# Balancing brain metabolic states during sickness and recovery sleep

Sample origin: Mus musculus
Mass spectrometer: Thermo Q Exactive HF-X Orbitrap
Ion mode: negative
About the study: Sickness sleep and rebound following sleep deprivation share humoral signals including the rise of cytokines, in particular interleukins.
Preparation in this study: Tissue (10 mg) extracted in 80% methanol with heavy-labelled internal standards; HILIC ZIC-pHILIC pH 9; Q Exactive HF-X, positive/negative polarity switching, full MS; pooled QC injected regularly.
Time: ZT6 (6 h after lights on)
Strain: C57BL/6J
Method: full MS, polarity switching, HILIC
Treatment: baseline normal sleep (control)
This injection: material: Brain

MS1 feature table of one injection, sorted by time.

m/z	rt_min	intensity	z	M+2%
505.8130	15.91	1.7e6	-	-
84.0090	15.91	1.5e6	-	-
472.8271	15.91	1.4e6	-	-
690.7423	15.91	5.3e5	-	-
342.8952	15.91	5.2e5	-	-
657.7558	15.91	4.8e5	-	-
646.7599	15.91	3.6e5	-	-
743.7241	15.91	3.5e5	-	-
234.9171	15.91	2.9e5	-	-
441.8402	15.91	2.8e5	-	-
362.8763	15.91	2.7e5	-	-
672.7597	15.91	2.5e5	-	-
780.7187	15.91	2.5e5	-	-
374.3689	15.91	2.3e5	-	-
589.7959	15.91	2.3e5	-	-
849.6885	15.91	1.8e5	-	-
822.6887	15.91	1.6e5	-	-
526.3115	15.91	1.5e5	-	-
473.3289	15.91	1.4e5	-	-
138.0195	15.93	3.7e6	-	-
393.8633	15.93	3.6e6	1	-
446.8456	15.93	2.9e6	-	-
340.8812	15.93	2.1e6	-	-
430.8489	15.93	2.0e6	-	-
470.8415	15.93	1.5e6	-	-
320.8852	15.93	1.5e6	-	-
558.7953	15.93	1.4e6	-	-
664.7603	15.93	1.4e6	-	-
536.8134	15.93	1.3e6	-	-
525.8094	15.93	1.2e6	-	-
611.7777	15.93	8.4e5	-	-
287.8992	15.93	6.7e5	-	-
600.7870	15.93	5.8e5	-	-
578.7917	15.93	5.0e5	-	-
700.0824	15.93	4.4e5	-	-
660.7703	15.93	4.3e5	-	-
735.4036	15.93	3.3e5	-	-
706.7516	15.93	3.2e5	-	-
759.7337	15.93	2.8e5	-	-
394.3651	15.93	2.8e5	2	-
660.0907	15.93	2.6e5	-	-
682.7610	15.93	2.4e5	-	-
728.0764	15.93	2.2e5	-	-
816.7030	15.93	2.2e5	-	-
732.7331	15.93	2.2e5	-	-
576.7960	15.93	2.1e5	-	-
682.0816	15.93	1.5e5	-	-
341.3829	15.93	1.5e5	-	-
83.0250	15.93	1.4e5	-	-
616.7966	15.93	1.4e5	-	-
162.9548	15.93	1.4e5	-	-
426.8492	15.95	3.4e6	1	-
373.8671	15.95	3.4e6	-	-
479.8315	15.95	2.6e6	-	-
73.0294	15.95	1.9e6	-	-
631.7741	15.95	7.8e5	-	-
532.8137	15.95	7.6e5	-	-
684.7563	15.95	4.1e5	-	-
790.7210	15.95	3.8e5	-	-
737.7381	15.95	3.6e5	-	-
678.0909	15.95	3.5e5	-	-
629.4386	15.95	3.1e5	-	-
441.8635	15.95	2.7e5	-	-
717.4034	15.95	2.7e5	-	-
748.7332	15.95	2.6e5	-	-
386.8592	15.95	2.5e5	-	-
695.7606	15.95	2.5e5	-	-
784.0558	15.95	2.1e5	-	-
763.7196	15.95	2.1e5	-	-
897.7048	15.95	1.7e5	-	-
89.0243	15.97	1.4e6	-	-
499.8279	15.97	1.2e6	-	-
770.7249	15.97	6.2e5	-	-
647.4396	15.97	6.0e5	-	-
788.7259	15.97	5.5e5	-	-
753.4040	15.97	4.4e5	-	-
630.1180	15.97	4.1e5	-	-
427.3508	15.97	3.3e5	2	-
784.7357	15.97	2.7e5	-	-
647.7740	15.97	2.3e5	-	-
692.2624	15.97	2.1e5	-	-
80.9651	15.97	1.9e5	-	-
378.8857	15.97	1.8e5	-	-
640.1118	15.97	1.8e5	-	-
752.7259	15.97	1.5e5	-	-
598.7879	15.97	1.4e5	-	-
236.9310	15.99	2.8e6	-	-
691.7608	15.99	1.4e6	-	-
605.7925	15.99	1.1e6	-	-
744.7436	15.99	9.1e5	-	-
145.9786	15.99	4.4e5	-	-
749.4134	15.99	4.3e5	-	-
736.0833	15.99	4.1e5	-	-
731.4132	15.99	3.6e5	-	-
654.7882	15.99	3.6e5	-	-
817.7213	15.99	3.5e5	-	-
718.0825	15.99	3.5e5	-	-
480.3332	15.99	3.4e5	-	-
791.7403	15.99	3.4e5	-	-
404.8696	15.99	3.3e5	-	-
468.8406	15.99	3.1e5	-	-
766.7346	15.99	3.1e5	-	-
680.7704	15.99	2.8e5	-	-
162.9764	15.99	2.8e5	-	-
802.0564	15.99	2.6e5	-	-
162.9559	15.99	2.5e5	-	-
850.7081	15.99	2.5e5	-	-
666.2808	15.99	2.4e5	-	-
639.2801	15.99	2.3e5	2	-
877.7076	15.99	2.1e5	-	-
613.2981	15.99	1.9e5	-	-
686.2769	15.99	1.9e5	-	-
658.1121	15.99	1.8e5	-	-
522.3244	15.99	1.8e5	-	-
309.8942	15.99	1.7e5	-	-
736.4176	15.99	1.6e5	-	-
719.2628	15.99	1.5e5	-	-
140.9780	16.01	3.9e6	-	-
440.8602	16.01	3.6e6	-	-
138.0195	16.01	3.6e6	-	-
206.9498	16.01	2.6e6	-	-
506.8319	16.01	2.0e6	1	-
585.7961	16.01	1.9e6	-	-
272.9216	16.01	1.4e6	-	-
718.7618	16.01	1.4e6	-	-
638.7786	16.01	1.4e6	1	-
559.8144	16.01	1.4e6	-	-
521.8228	16.01	1.4e6	1	-
579.8107	16.01	1.3e6	1	-
552.8102	16.01	1.3e6	-	-
145.9834	16.01	1.1e6	-	-
312.9141	16.01	1.1e6	-	-
658.7753	16.01	1.0e6	-	-
632.7931	16.01	9.6e5	-	-
824.7265	16.01	9.4e5	-	-
546.8248	16.01	8.3e5	-	-
711.7568	16.01	7.9e5	-	-
453.8499	16.01	7.7e5	-	-
700.7614	16.01	7.5e5	-	-
665.4399	16.01	6.9e5	3	-
738.7580	16.01	6.7e5	-	-
797.7256	16.01	6.1e5	-	-
764.7393	16.01	5.4e5	-	-
678.7706	16.01	4.8e5	-	-
484.8501	16.01	4.5e5	-	-
930.6914	16.01	4.0e5	-	-
823.7067	16.01	3.1e5	3	-
356.9039	16.01	3.0e5	-	-
594.7965	16.01	2.9e5	-	-
877.3686	16.01	2.8e5	-	-
819.3768	16.01	2.7e5	-	-
608.1270	16.01	2.7e5	-	-
295.4051	16.01	2.6e5	-	-
733.7524	16.01	2.4e5	-	-
586.2978	16.01	2.3e5	-	-
837.3769	16.01	2.1e5	-	-
786.7344	16.01	2.0e5	-	-
553.3118	16.01	1.9e5	-	-
844.7219	16.01	1.7e5	-	-
852.0405	16.01	1.6e5	-	-
633.2948	16.01	1.5e5	-	-
144.9895	16.01	1.4e5	-	-
560.3159	16.01	1.4e5	-	-
679.1051	16.01	1.4e5	-	-
789.4047	16.01	1.4e5	-	-
218.9204	16.02	3.6e6	-	-
612.7967	16.02	2.7e6	1	-
129.0920	16.02	2.4e6	-	-
685.7755	16.02	1.2e6	-	-
280.9208	16.02	9.0e5	-	-
124.0014	16.02	7.4e5	-	-
202.9525	16.02	5.9e5	-	-
314.8998	16.02	5.9e5	-	-
526.8285	16.02	5.6e5	-	-
348.3873	16.02	4.7e5	2	-
714.0920	16.02	4.6e5	-	-
302.9027	16.02	4.3e5	-	-
771.4046	16.02	3.8e5	3	-
625.4479	16.02	3.7e5	-	-
806.7265	16.02	2.7e5	-	-
190.9549	16.02	2.5e5	-	-
745.2449	16.02	2.5e5	-	-
855.3785	16.02	2.4e5	-	-
146.9796	16.02	2.2e5	-	-
903.6895	16.02	2.2e5	-	-
246.9423	16.02	2.1e5	-	-
580.3123	16.02	2.1e5	2	-
420.8642	16.02	2.0e5	-	-
854.7002	16.02	1.7e5	-	-
256.9178	16.02	1.6e5	-	-
648.1189	16.02	1.6e5	-	-
150.9623	16.02	1.5e5	-	-
80.0117	16.04	3.0e6	-	-
78.9590	16.04	2.5e6	-	-
842.0475	16.04	3.3e5	-	-
732.0927	16.04	2.2e5	-	-
701.0955	16.04	2.1e5	-	-
859.3675	16.04	1.8e5	-	-
321.3868	16.04	1.7e5	-	-
401.3693	16.06	5.3e5	-	-
